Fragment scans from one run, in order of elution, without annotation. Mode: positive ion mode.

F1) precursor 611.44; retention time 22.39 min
Peak m/z = 133.086,167.056,173.060,185.153,199.169,227.200,228.204,239.094,240.095,285.009,286.010,287.007,299.061,300.062,355.070,356.070,357.068,418.995
Int. = 8.2,6.9,6.7,4.4,4.5,100.0,16.1,18.5,4.8,28.6,7.7,4.5,18.7,5.2,32.0,13.1,7.6,7.9

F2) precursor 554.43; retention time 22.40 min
Peak m/z = 133.086,173.060,227.201,228.204,254.248,255.232,256.235,316.284,329.173,360.311,382.243,404.337,437.193,448.363,492.389,536.416,537.420,554.427
Int. = 14.8,5.4,52.0,8.5,4.0,100.0,18.3,8.2,5.0,12.0,4.0,9.3,7.8,12.8,5.1,23.0,8.5,39.8

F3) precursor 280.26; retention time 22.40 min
Peak m/z = 72.938,81.071,90.948,95.086,118.943,131.987,136.953,149.023,150.027,160.990,161.992,177.005,179.000,180.003,197.011,208.883,226.894,230.868
Int. = 2.3,2.4,3.4,2.6,17.7,2.3,14.0,81.0,8.4,43.7,3.0,3.3,100.0,7.5,3.2,2.8,4.2,4.4

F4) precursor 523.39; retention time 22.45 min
Peak m/z = 113.060,133.086,167.056,184.073,185.154,199.169,227.201,228.204,299.062,300.062,301.059,346.974,407.817,425.827,426.833,443.838,445.313,481.815
Int. = 6.8,5.0,4.1,5.7,3.1,10.0,100.0,16.6,6.9,4.7,8.6,3.0,3.2,10.9,3.0,5.1,4.3,4.7

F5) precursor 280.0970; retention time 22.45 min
Peak m/z = 57.071,72.938,81.071,90.948,95.086,118.943,136.953,148.991,149.023,150.027,160.990,161.992,177.005,179.000,180.003,197.011,226.894,230.868
Int. = 11.1,2.9,2.8,6.3,3.4,51.6,40.8,2.3,65.6,6.6,47.4,3.3,3.9,100.0,7.3,3.2,2.3,2.7

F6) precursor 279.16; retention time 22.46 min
Peak m/z = 81.001,90.948,95.086,109.032,116.964,118.943,131.987,136.953,149.023,150.027,158.994,160.990,161.992,177.005,179.000,180.003,197.011,230.868
Int. = 5.1,2.6,1.7,5.7,2.1,16.8,1.7,13.1,49.1,4.7,2.3,45.9,2.6,5.0,100.0,6.1,2.8,2.2

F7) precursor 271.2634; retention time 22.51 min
Peak m/z = 55.055,57.071,67.055,69.071,71.086,81.070,83.086,85.102,89.060,95.086,97.102,103.076,107.086,109.102,113.060,121.101,123.117,135.117
Int. = 15.0,100.0,14.2,50.4,67.6,34.1,38.9,39.1,12.8,46.3,28.7,20.1,16.8,35.7,17.0,19.3,24.7,18.2

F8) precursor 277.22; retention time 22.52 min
Peak m/z = 71.086,81.001,95.086,109.032,111.044,123.048,129.055,149.023,151.079,158.994,161.098,167.034,176.985,177.005,193.126,219.048,221.117,249.188
Int. = 2.0,13.9,1.9,16.7,2.1,2.8,4.1,100.0,3.1,5.5,2.3,2.0,2.7,12.3,2.7,2.3,2.0,4.1

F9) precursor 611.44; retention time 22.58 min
Peak m/z = 133.086,167.055,173.060,175.076,199.169,227.201,228.204,239.095,240.095,285.010,286.010,299.062,300.062,303.020,355.070,356.070,357.068,418.995
Int. = 5.6,4.4,5.1,2.7,4.4,100.0,15.9,12.4,2.8,19.1,5.8,12.4,3.5,3.6,21.3,8.8,5.1,5.2

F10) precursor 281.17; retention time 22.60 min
Peak m/z = 83.086,89.060,90.948,95.086,109.101,116.964,118.943,136.953,149.023,150.027,160.989,161.992,179.000,180.003,195.138,197.011,230.868,281.173
Int. = 1.8,2.3,3.4,2.2,1.9,1.9,20.0,15.8,45.7,5.4,43.5,3.0,100.0,7.8,2.7,3.1,2.6,1.7

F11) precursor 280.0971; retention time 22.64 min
Peak m/z = 57.071,72.938,81.071,90.948,95.086,109.102,118.943,136.953,149.023,150.027,160.990,161.992,177.005,179.000,180.003,197.011,226.894,230.868
Int. = 12.9,3.4,3.4,7.0,4.2,2.7,51.0,41.1,78.4,8.8,47.2,3.0,4.1,100.0,7.1,3.3,3.2,3.2

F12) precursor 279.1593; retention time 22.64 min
Peak m/z = 57.071,72.938,81.001,81.071,90.948,95.086,109.032,109.102,118.943,136.953,149.023,150.027,160.990,177.005,179.000,180.003,197.011,230.868
Int. = 14.6,2.9,9.8,3.2,6.0,3.6,9.6,2.9,47.9,35.7,84.2,8.1,46.9,4.6,100.0,6.1,3.2,3.0

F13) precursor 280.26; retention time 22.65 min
Peak m/z = 81.070,90.948,95.086,109.101,116.964,118.943,131.987,136.953,149.023,150.027,160.989,161.992,177.005,179.000,180.003,197.011,226.894,230.868
Int. = 1.8,3.0,2.4,1.7,2.0,16.2,1.8,15.3,54.6,5.7,42.7,2.6,3.6,100.0,7.0,3.6,1.8,2.7

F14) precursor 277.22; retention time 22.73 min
Peak m/z = 71.086,81.001,95.086,109.032,116.947,123.048,129.055,149.023,151.078,158.994,161.098,176.985,177.005,193.125,219.048,221.117,235.169,249.188
Int. = 2.3,14.6,2.2,16.8,2.0,2.8,4.1,100.0,3.0,6.7,2.3,2.8,14.8,2.7,2.5,2.0,2.0,3.7

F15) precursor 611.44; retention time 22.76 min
Peak m/z = 133.086,167.056,173.060,199.169,227.201,228.204,239.095,240.095,285.010,286.010,287.008,299.062,300.062,355.070,356.070,357.068,418.995,533.366
Int. = 6.1,4.6,4.9,5.0,100.0,16.1,11.5,3.0,18.5,4.6,2.7,11.4,3.4,20.1,7.8,5.2,4.8,2.5

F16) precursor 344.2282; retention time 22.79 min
Peak m/z = 57.071,80.949,87.045,88.022,89.060,95.086,96.081,98.985,116.995,133.086,135.081,174.992,176.989,193.122
Int. = 1.5,1.3,1.2,1.3,12.1,1.0,2.2,100.0,2.7,5.0,3.3,14.8,3.1,1.1

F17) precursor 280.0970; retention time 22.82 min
Peak m/z = 57.071,72.938,81.071,90.948,95.086,109.102,118.943,136.953,148.991,149.023,150.027,160.989,161.992,177.005,179.000,180.003,197.011,230.868
Int. = 12.2,3.4,3.7,6.2,4.1,2.8,52.4,39.0,2.5,74.8,7.4,47.1,3.2,3.9,100.0,7.0,3.0,2.8

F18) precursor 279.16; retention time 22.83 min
Peak m/z = 81.001,81.070,90.948,95.086,109.032,109.102,118.943,136.953,149.023,150.027,158.994,160.989,161.992,177.005,179.000,180.003,197.011,230.868
Int. = 6.3,2.1,2.6,2.5,7.4,2.1,17.3,12.4,59.2,5.4,2.1,46.7,2.7,5.0,100.0,6.1,3.5,2.5

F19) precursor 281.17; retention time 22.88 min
Peak m/z = 89.060,90.948,95.086,109.102,116.964,118.943,119.049,136.953,149.023,150.027,160.990,161.992,179.000,180.003,195.138,197.010,230.868,281.174
Int. = 2.8,2.3,2.1,2.0,2.1,23.2,1.9,14.4,40.2,4.8,46.6,3.2,100.0,7.6,4.4,3.2,2.7,1.8

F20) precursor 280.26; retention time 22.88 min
Peak m/z = 81.070,90.948,95.086,109.102,116.964,118.943,131.987,136.953,149.023,150.027,160.989,161.992,177.005,179.000,180.003,197.011,226.894,230.868
Int. = 2.3,2.4,3.2,2.2,2.0,20.8,2.0,12.4,47.5,4.6,46.5,3.4,3.1,100.0,7.0,2.9,2.0,2.8

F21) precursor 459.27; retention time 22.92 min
Peak m/z = 98.985,113.060,121.065,125.000,133.086,135.081,144.102,167.055,169.026,177.112,225.043,236.149,237.153,239.094,299.062,442.353,443.356,457.314
Int. = 4.8,9.0,3.4,42.7,35.0,7.6,9.7,6.2,22.0,4.9,7.0,100.0,8.0,6.1,5.5,52.0,14.6,7.4

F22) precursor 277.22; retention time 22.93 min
Peak m/z = 71.086,81.001,95.086,109.032,109.102,123.047,129.055,149.023,151.079,158.994,161.098,176.985,177.005,193.125,219.048,221.117,249.188,275.162
Int. = 2.1,14.7,2.3,17.3,2.0,2.9,3.7,100.0,2.9,5.0,2.2,2.5,12.5,2.7,2.8,2.3,3.2,2.6

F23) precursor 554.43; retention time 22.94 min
Peak m/z = 133.086,173.059,210.222,227.201,228.204,255.232,256.235,272.258,316.284,317.288,360.311,404.337,437.193,448.363,492.388,536.416,537.419,554.427
Int. = 14.2,4.4,5.3,54.4,9.0,100.0,19.4,5.7,24.7,4.8,8.9,6.2,8.7,6.2,4.4,21.1,8.2,45.9

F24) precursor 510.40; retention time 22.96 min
Peak m/z = 113.060,133.086,184.073,227.200,228.204,254.247,255.231,256.235,272.258,273.262,316.284,317.288,338.217,360.311,448.363,492.389,493.392,510.400
Int. = 19.8,24.4,92.1,79.1,14.0,11.3,100.0,20.7,32.4,7.4,44.9,9.6,12.9,7.1,15.2,76.5,23.1,94.4

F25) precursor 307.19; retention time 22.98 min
Peak m/z = 71.086,89.060,98.985,111.044,149.023,150.027,157.086,158.089,177.055,178.058,207.031
Int. = 6.0,1.4,1.1,1.6,100.0,9.9,2.6,2.6,16.8,1.9,1.4

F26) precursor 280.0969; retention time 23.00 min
Peak m/z = 57.071,72.938,81.070,90.948,95.086,116.948,116.964,118.943,136.953,149.023,150.027,160.989,161.992,177.005,179.000,180.002,197.011,230.868
Int. = 10.6,3.4,2.5,6.1,3.2,2.2,2.2,53.0,35.0,62.6,5.9,46.2,2.9,3.7,100.0,7.3,3.5,2.8

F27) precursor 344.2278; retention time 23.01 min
Peak m/z = 57.071,69.071,81.070,87.045,88.022,89.060,95.086,96.081,98.985,109.102,116.995,133.086,174.992,176.989
Int. = 1.7,1.0,1.1,1.4,1.4,13.0,1.1,1.8,100.0,1.0,2.9,5.4,15.0,3.0

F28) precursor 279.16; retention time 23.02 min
Peak m/z = 81.001,81.071,95.086,109.032,109.102,116.964,118.943,136.953,149.023,150.027,158.994,160.990,161.992,177.005,179.000,180.002,197.011,230.868
Int. = 7.7,2.5,2.9,8.7,2.5,2.4,17.0,12.6,68.9,6.8,2.5,52.7,2.7,4.6,100.0,6.0,2.8,2.4

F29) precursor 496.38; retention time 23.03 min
Peak m/z = 103.076,104.107,105.034,105.111,113.060,125.000,133.086,171.138,184.073,185.077,185.153,199.169,209.117,227.200,228.204,313.274,477.822,478.329
Int. = 5.0,25.7,1.8,1.5,3.7,2.1,3.2,1.5,60.3,3.6,2.9,13.5,2.0,100.0,15.4,1.5,2.4,2.7

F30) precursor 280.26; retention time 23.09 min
Peak m/z = 72.938,81.070,90.948,95.086,116.964,118.943,131.987,136.953,149.023,150.027,160.989,161.992,177.005,179.000,180.003,197.011,226.893,230.868
Int. = 1.7,1.7,2.6,2.2,2.1,17.3,2.0,14.2,48.5,5.4,44.9,3.0,3.3,100.0,7.1,3.0,1.6,2.3

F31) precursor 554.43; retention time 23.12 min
Peak m/z = 133.086,210.222,227.201,228.232,254.248,255.232,256.235,316.284,360.311,361.314,404.337,405.340,437.193,448.363,449.366,536.416,537.419,554.426
Int. = 10.4,18.9,37.2,13.0,10.6,80.3,14.4,9.4,27.1,6.6,35.2,8.3,6.7,30.0,7.4,25.2,7.7,100.0

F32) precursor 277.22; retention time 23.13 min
Peak m/z = 71.086,81.001,81.070,95.086,109.032,123.047,129.055,149.023,151.078,158.994,161.098,176.985,177.005,193.125,219.048,221.117,235.169,249.188
Int. = 2.3,13.8,2.0,2.4,16.4,2.6,4.1,100.0,2.8,4.8,2.3,2.3,10.2,2.7,2.4,2.1,2.1,3.8

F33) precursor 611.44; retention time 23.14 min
Peak m/z = 133.086,157.086,167.056,173.060,199.169,227.200,228.204,239.095,285.009,286.010,287.007,299.061,300.062,344.976,355.070,356.070,357.068,418.994
Int. = 5.2,3.5,4.6,3.6,4.3,100.0,15.9,12.5,19.9,5.2,3.2,12.8,4.0,3.3,21.4,8.8,5.0,4.6

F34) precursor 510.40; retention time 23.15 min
Peak m/z = 113.060,133.086,184.073,185.078,210.222,227.201,228.204,228.232,254.248,255.232,256.235,272.258,316.284,317.288,360.310,404.337,492.390,510.400
Int. = 13.3,18.7,71.7,4.9,8.6,55.2,9.8,9.2,3.9,100.0,18.6,7.6,23.6,4.7,6.4,9.8,10.7,42.5

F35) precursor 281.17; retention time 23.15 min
Peak m/z = 90.948,95.086,109.101,118.943,119.049,135.081,136.953,139.075,149.023,150.027,151.148,160.989,161.992,179.000,180.002,195.138,197.011,230.868
Int. = 2.7,2.6,4.2,21.7,3.1,2.6,14.6,2.5,40.8,4.7,3.1,45.8,3.2,100.0,7.5,30.8,3.1,2.9

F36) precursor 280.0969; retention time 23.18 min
Peak m/z = 57.071,72.938,81.070,90.948,95.086,109.102,116.948,118.943,136.953,149.023,150.027,160.989,161.992,177.005,179.000,180.003,197.011,230.868
Int. = 11.7,3.1,3.6,6.1,4.2,2.8,2.7,59.1,37.6,69.0,7.1,59.0,3.6,3.8,100.0,7.5,2.8,3.6

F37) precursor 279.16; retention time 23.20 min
Peak m/z = 81.001,90.948,95.086,109.032,116.964,118.943,131.987,136.953,149.023,150.027,158.994,160.990,161.992,177.005,179.000,180.003,197.011,230.868
Int. = 5.0,2.3,2.1,5.6,2.0,17.1,1.8,11.6,48.6,4.7,2.2,45.2,2.6,4.6,100.0,5.7,3.0,2.2

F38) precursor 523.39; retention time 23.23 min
Peak m/z = 113.060,133.086,167.056,184.073,199.169,227.201,228.204,299.062,300.062,301.059,309.204,346.975,407.817,425.828,426.833,443.838,445.313,481.815
Int. = 5.2,4.9,3.2,4.7,10.1,100.0,17.0,6.1,3.9,7.4,3.5,2.3,4.0,12.0,3.3,6.7,5.6,5.1

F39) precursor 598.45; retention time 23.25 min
Peak m/z = 133.086,173.060,175.075,210.222,227.200,228.204,255.232,256.235,272.258,287.006,404.337,448.362,536.415,537.419,578.428,580.441,581.445,598.453
Int. = 24.4,19.2,6.8,7.4,100.0,17.1,82.8,14.4,7.3,5.8,5.6,6.6,21.6,8.1,5.5,17.8,6.2,55.6

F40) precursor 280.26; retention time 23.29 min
Peak m/z = 81.070,90.948,95.086,109.102,116.964,118.943,131.987,136.953,149.023,150.027,160.989,161.992,177.005,179.000,180.002,197.011,226.893,230.868
Int. = 2.2,2.8,2.7,1.9,2.0,18.8,1.8,14.3,53.6,5.0,45.8,3.1,3.6,100.0,7.1,3.2,1.9,2.3

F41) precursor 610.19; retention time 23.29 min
Peak m/z = 133.086,157.086,167.056,169.026,173.060,227.200,228.204,239.095,240.095,285.009,286.010,299.061,300.062,344.977,355.070,356.070,357.068,418.994
Int. = 6.3,3.0,4.4,3.1,3.5,100.0,10.6,11.7,2.6,18.6,4.7,12.4,3.0,2.7,23.0,7.2,3.2,4.8

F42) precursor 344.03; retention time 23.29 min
Peak m/z = 87.045,88.022,89.060,95.086,96.081,98.985,101.024,109.102,116.053,116.995,133.086,135.081,174.992,176.989,177.112,251.000,252.997,342.155
Int. = 1.5,1.4,14.8,1.3,2.1,100.0,1.1,1.3,1.3,1.5,11.1,1.2,37.8,7.8,2.2,5.1,2.9,1.8

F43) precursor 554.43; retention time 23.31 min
Peak m/z = 133.086,210.222,227.200,228.204,228.232,254.248,255.232,256.235,272.258,404.336,437.194,448.363,492.389,493.393,534.400,536.415,537.419,554.426
Int. = 13.9,10.9,63.9,10.6,11.3,4.8,100.0,18.2,5.6,5.6,8.5,5.4,18.7,5.6,7.9,22.1,8.5,54.7

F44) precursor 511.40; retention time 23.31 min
Peak m/z = 113.060,133.086,184.073,210.222,227.200,228.204,228.232,254.248,255.231,256.235,316.284,338.217,360.311,404.336,405.341,492.389,493.393,511.403
Int. = 16.0,22.9,60.6,45.9,77.4,17.3,53.4,18.0,100.0,20.9,13.8,11.9,45.8,41.0,10.8,84.9,27.5,55.5

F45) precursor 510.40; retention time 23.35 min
Peak m/z = 113.060,133.086,184.073,210.221,227.200,228.204,228.232,229.235,254.247,255.231,256.235,316.284,338.217,360.311,404.337,492.389,493.392,510.400
Int. = 9.4,13.7,91.4,28.0,47.6,7.5,34.9,6.0,10.8,74.9,13.2,5.9,8.1,22.4,19.6,53.5,16.5,100.0

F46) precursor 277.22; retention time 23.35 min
Peak m/z = 71.086,81.001,81.071,95.086,109.032,123.048,129.055,149.023,151.078,158.994,161.098,176.985,177.005,193.125,219.048,221.117,235.169,249.188
Int. = 2.2,14.6,1.9,2.1,16.5,2.8,3.5,100.0,3.0,4.6,2.2,2.2,9.9,2.7,2.3,2.0,2.1,3.8

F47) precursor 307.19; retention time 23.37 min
Peak m/z = 71.086,89.060,98.985,111.044,149.023,150.027,157.086,158.089,177.055,178.058,207.031
Int. = 5.7,1.4,1.4,1.4,100.0,9.6,2.2,1.9,16.7,1.9,1.5

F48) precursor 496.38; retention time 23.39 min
Peak m/z = 103.076,104.107,105.034,113.060,125.000,133.086,135.080,147.102,184.073,185.077,199.169,209.117,227.200,228.204,256.235,313.273,477.821,478.329
Int. = 4.7,24.0,1.8,3.5,1.6,3.0,1.6,1.7,58.0,3.4,13.1,2.3,100.0,16.7,1.7,1.5,2.4,2.4

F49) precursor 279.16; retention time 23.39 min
Peak m/z = 81.001,81.070,90.948,95.086,109.032,118.943,131.987,136.953,149.023,150.027,158.994,160.989,161.992,177.005,179.000,180.002,197.011,230.868
Int. = 4.8,2.1,2.5,2.2,5.4,17.1,2.0,13.2,46.5,4.2,2.6,46.7,2.8,4.7,100.0,6.1,3.2,2.7

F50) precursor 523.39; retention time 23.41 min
Peak m/z = 113.060,133.086,167.056,184.073,199.169,227.201,228.204,299.061,300.062,301.059,302.060,346.974,407.816,425.827,426.834,443.838,445.313,481.816
Int. = 4.3,4.6,3.6,4.4,9.9,100.0,17.2,5.8,4.2,8.3,2.2,2.5,3.7,10.6,2.7,5.3,3.8,4.7

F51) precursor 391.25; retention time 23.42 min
Peak m/z = 89.060,91.059,119.049,133.086,149.023,150.027,167.034,173.133,185.154,195.084,199.169,227.200,285.010,286.010,291.125,355.070,356.070,357.068
Int. = 5.2,2.4,6.3,3.2,100.0,9.4,7.6,5.0,4.2,2.4,3.4,10.6,3.8,2.8,3.2,5.7,4.0,3.1

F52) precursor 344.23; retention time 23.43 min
Peak m/z = 80.949,87.045,88.022,89.060,95.086,96.081,98.985,109.102,116.053,116.995,133.086,135.081,174.992,176.989,177.112,251.000,252.997,342.155
Int. = 1.5,1.6,1.3,13.4,1.4,1.8,100.0,1.3,1.3,1.6,10.0,1.2,38.9,8.6,1.8,5.6,2.8,1.6

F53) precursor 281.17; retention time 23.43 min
Peak m/z = 81.070,89.060,90.948,95.086,109.102,118.943,136.953,149.023,150.027,160.989,161.992,179.000,180.003,195.138,197.011,226.893,230.868,281.173
Int. = 2.7,3.8,3.0,3.2,2.6,19.5,15.5,50.5,5.8,43.9,3.2,100.0,7.7,2.3,3.5,3.8,3.0,3.2

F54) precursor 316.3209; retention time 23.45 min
Peak m/z = 57.071,67.055,69.071,70.066,71.086,81.071,83.086,85.102,88.076,89.060,95.086,97.102,102.092,106.087,109.102,123.117,298.310,316.321
Int. = 9.0,1.4,3.3,4.3,6.8,3.4,2.4,4.4,14.9,1.6,3.8,1.8,1.3,31.8,3.7,1.9,5.4,100.0

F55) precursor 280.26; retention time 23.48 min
Peak m/z = 81.071,90.948,95.086,109.101,116.964,118.943,131.987,136.953,149.023,150.027,158.994,160.990,161.992,177.005,179.000,180.003,197.011,230.868
Int. = 2.1,3.0,2.4,1.8,2.0,20.0,1.8,14.4,47.2,4.7,1.7,46.3,3.0,3.4,100.0,7.1,3.3,2.4

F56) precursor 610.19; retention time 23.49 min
Peak m/z = 133.086,157.086,167.056,169.026,173.060,227.200,228.204,239.095,240.094,285.009,286.010,299.061,300.062,309.203,355.069,356.070,357.069,418.995
Int. = 4.3,2.6,3.2,2.1,2.7,100.0,10.3,7.5,1.7,12.8,2.7,8.2,1.8,2.1,13.4,4.6,1.9,3.2

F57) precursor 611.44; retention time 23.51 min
Peak m/z = 133.086,157.086,167.056,173.060,199.169,227.201,228.204,239.095,285.010,286.010,287.007,299.061,300.062,344.976,355.070,356.070,357.069,418.995
Int. = 4.4,2.9,4.1,2.4,4.5,100.0,16.4,10.2,18.1,4.3,2.8,9.9,3.4,2.7,18.7,7.5,4.8,4.2

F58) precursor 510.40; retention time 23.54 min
Peak m/z = 113.060,133.086,177.112,184.073,185.077,210.222,227.200,228.204,228.232,254.248,255.232,256.235,272.258,448.363,449.366,490.374,492.389,510.400
Int. = 7.6,14.0,2.9,63.1,4.2,6.9,62.1,10.3,4.5,3.2,100.0,18.7,4.7,15.5,4.8,5.3,7.4,26.1

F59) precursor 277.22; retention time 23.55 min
Peak m/z = 71.086,81.001,95.086,109.032,109.102,123.047,129.055,149.023,151.078,158.994,161.098,176.985,177.005,193.125,219.048,221.117,235.169,249.188
Int. = 2.3,14.5,2.4,16.8,2.1,2.7,4.2,100.0,3.0,4.2,2.2,2.1,9.8,2.8,2.7,2.1,2.5,3.8

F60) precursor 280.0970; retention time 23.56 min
Peak m/z = 57.071,72.938,81.071,90.948,95.086,109.102,116.948,118.943,136.953,149.023,150.027,160.990,161.992,177.005,179.000,180.003,197.011,230.868
Int. = 10.0,3.2,3.4,6.4,4.3,3.1,2.6,57.5,37.4,60.3,6.3,50.1,3.6,4.2,100.0,7.9,3.3,3.1

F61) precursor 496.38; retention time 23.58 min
Peak m/z = 103.076,104.107,105.034,105.111,113.060,125.000,133.086,135.081,184.073,185.077,199.169,209.117,227.201,228.204,256.235,313.274,477.823,478.329
Int. = 4.2,30.4,1.7,1.8,2.6,2.6,3.2,1.9,68.7,3.9,12.5,3.3,100.0,15.1,1.9,2.1,2.3,2.9

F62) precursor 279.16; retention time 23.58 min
Peak m/z = 81.001,81.070,90.948,95.086,109.032,118.943,131.987,136.953,149.023,150.027,160.990,161.992,177.005,179.000,180.002,197.011,226.893,230.868
Int. = 5.4,2.6,2.2,2.9,6.1,18.2,2.1,12.4,54.2,5.2,47.3,2.7,4.6,100.0,6.1,2.8,2.4,2.5

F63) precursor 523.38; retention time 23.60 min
Peak m/z = 113.060,133.086,167.055,184.073,199.169,227.200,228.204,299.061,300.062,301.059,302.060,346.974,407.817,425.827,426.833,443.838,445.313,481.816
Int. = 4.2,4.4,3.2,4.5,10.2,100.0,17.0,5.3,3.8,7.3,1.9,2.2,3.7,11.4,3.2,5.9,4.1,5.7

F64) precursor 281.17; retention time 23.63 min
Peak m/z = 69.071,81.070,89.060,90.948,95.086,109.101,118.943,136.953,149.023,150.027,160.989,161.992,179.000,180.002,197.011,226.893,230.868,281.173
Int. = 2.1,2.4,3.1,3.0,3.0,2.4,21.4,15.3,50.7,6.1,45.8,2.9,100.0,7.2,3.8,2.3,2.7,2.3

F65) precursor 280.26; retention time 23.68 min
Peak m/z = 72.938,81.071,90.948,95.086,109.102,116.964,118.943,131.987,136.953,149.023,150.027,160.990,161.992,177.005,179.000,180.003,197.011,230.868
Int. = 1.9,2.2,3.0,3.0,2.4,2.1,19.9,2.0,14.1,52.4,5.2,46.2,3.5,3.3,100.0,7.6,3.0,2.7

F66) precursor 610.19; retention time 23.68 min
Peak m/z = 133.086,157.086,167.056,173.060,221.084,227.201,228.204,239.095,285.010,286.010,299.062,300.062,309.203,344.976,355.070,356.070,357.068,418.995
Int. = 5.8,2.7,4.7,2.7,2.7,100.0,10.9,12.4,19.5,4.9,12.6,3.2,2.8,3.1,22.9,7.3,3.0,5.2

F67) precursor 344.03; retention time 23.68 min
Peak m/z = 87.045,88.022,89.060,95.086,96.081,98.985,109.102,116.053,116.995,133.086,135.081,174.992,176.989,177.112,251.000,252.997,342.155
Int. = 1.4,1.0,13.4,1.1,1.5,100.0,1.0,1.1,1.6,9.8,1.0,39.9,8.1,2.0,5.2,2.9,1.4

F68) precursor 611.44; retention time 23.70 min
Peak m/z = 133.086,167.056,173.060,199.169,227.201,228.204,239.095,240.096,285.009,286.010,287.008,299.061,300.062,344.976,355.070,356.070,357.068,418.996
Int. = 4.5,4.1,3.1,5.3,100.0,15.5,11.5,2.9,19.3,4.9,3.0,11.3,3.8,2.7,21.4,8.2,5.7,4.1

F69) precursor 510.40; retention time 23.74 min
Peak m/z = 113.060,125.000,133.086,177.113,184.073,185.077,185.154,227.201,228.204,252.232,255.232,256.235,257.238,309.204,490.375,491.378,492.386,510.401
Int. = 7.1,1.9,14.3,2.6,48.2,2.9,2.8,54.6,9.7,4.4,100.0,19.0,2.0,2.1,9.1,3.8,2.6,5.7

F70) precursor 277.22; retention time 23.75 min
Peak m/z = 71.086,81.001,95.086,109.032,111.044,123.048,129.055,149.023,151.078,158.994,161.099,176.985,177.005,193.125,219.048,221.117,235.169,249.188
Int. = 2.4,13.5,2.2,16.5,2.1,2.5,4.4,100.0,2.8,5.1,2.2,1.9,11.1,2.8,2.5,2.3,2.1,3.7

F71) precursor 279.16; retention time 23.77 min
Peak m/z = 81.001,81.070,90.948,95.086,109.032,109.102,118.943,136.953,149.023,150.027,158.994,160.990,161.992,177.005,179.000,180.002,197.011,230.868
Int. = 4.9,2.1,2.3,2.4,5.1,2.0,17.3,13.1,48.2,4.5,2.2,47.6,2.6,4.8,100.0,6.1,2.9,2.2

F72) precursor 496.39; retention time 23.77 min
Peak m/z = 103.076,104.107,105.111,113.060,125.000,133.086,184.073,185.077,199.169,209.117,227.200,228.204,255.231,256.236,258.111,313.274,478.329,479.333
Int. = 3.2,45.2,3.1,1.2,3.0,1.7,100.0,6.2,6.1,2.5,64.5,10.7,1.3,1.9,1.2,3.2,5.0,1.5

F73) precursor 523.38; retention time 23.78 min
Peak m/z = 113.060,133.086,167.056,184.073,199.169,227.201,228.204,299.062,300.063,301.059,302.060,346.974,407.817,425.827,426.833,443.838,445.313,481.816
Int. = 4.2,4.4,2.5,4.8,10.2,100.0,16.8,4.9,3.4,6.7,1.8,2.0,3.8,10.5,2.9,5.7,5.0,5.2

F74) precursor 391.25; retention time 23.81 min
Peak m/z = 89.060,133.086,149.023,150.027,167.034,173.132,199.169,225.042,227.200,285.009,286.010,287.006,291.125,299.062,327.198,355.069,356.070,357.069
Int. = 4.3,2.2,100.0,10.2,7.6,4.4,3.4,2.1,10.7,2.6,2.6,2.1,2.5,2.0,2.5,3.6,2.4,2.8

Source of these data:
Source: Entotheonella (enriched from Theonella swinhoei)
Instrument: Q Exactive
Preparation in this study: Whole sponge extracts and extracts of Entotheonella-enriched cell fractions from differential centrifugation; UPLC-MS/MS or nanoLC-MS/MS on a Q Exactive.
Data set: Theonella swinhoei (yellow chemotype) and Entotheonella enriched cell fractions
